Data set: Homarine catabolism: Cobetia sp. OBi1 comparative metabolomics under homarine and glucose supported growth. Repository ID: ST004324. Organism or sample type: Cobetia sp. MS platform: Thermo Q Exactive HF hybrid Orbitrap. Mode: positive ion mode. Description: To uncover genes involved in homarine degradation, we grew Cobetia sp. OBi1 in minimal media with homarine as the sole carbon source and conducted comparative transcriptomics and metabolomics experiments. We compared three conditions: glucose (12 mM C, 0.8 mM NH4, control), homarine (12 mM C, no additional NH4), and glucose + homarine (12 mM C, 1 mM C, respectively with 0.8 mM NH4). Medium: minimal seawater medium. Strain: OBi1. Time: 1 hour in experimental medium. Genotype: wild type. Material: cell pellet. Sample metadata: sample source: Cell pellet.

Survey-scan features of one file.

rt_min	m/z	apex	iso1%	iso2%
7.27	117.964	1.2e4	-	-
7.27	126.091	1.2e4	-	-
7.28	100.937	8.9e4	-	-
7.28	60.058	5.6e4	-	-
7.28	149.953	4.0e4	-	-
7.28	112.095	2.6e4	-	-
7.28	90.916	2.0e4	-	-
7.28	227.063	1.9e4	-	-
7.28	211.069	1.8e4	-	-
7.28	142.098	1.7e4	-	-
7.28	128.143	1.3e4	-	-
7.28	258.279	1.1e4	-	-
7.28	154.097	9.2e3	-	-
7.28	478.865	9.0e3	-	-
7.30	171.092	8.3e4	-	-
7.30	163.001	4.5e4	-	-
7.30	247.166	2.1e4	-	-
7.30	100.087	2.0e4	-	-
7.30	423.183	1.9e4	-	-
7.30	116.144	1.9e4	-	-
7.30	93.058	1.7e4	-	-
7.30	180.784	1.5e4	-	-
7.30	152.071	1.4e4	-	-
7.30	131.943	9.9e3	-	-
7.30	119.988	9.4e3	-	-
7.32	136.994	4.6e4	-	-
7.32	150.965	4.3e4	-	-
7.32	97.084	3.7e4	-	-
7.32	312.041	2.6e4	-	-
7.32	135.011	2.6e4	-	-
7.32	215.139	1.4e4	-	-
7.32	151.097	1.4e4	-	-
7.32	136.019	1.4e4	-	-
7.32	226.211	1.3e4	-	-
7.32	147.977	1.2e4	-	-
7.32	113.060	9.5e3	-	-
7.32	107.046	8.6e3	-	-
7.32	493.328	8.3e3	-	-
7.33	165.988	7.6e4	-	-
7.33	239.065	6.9e4	-	-
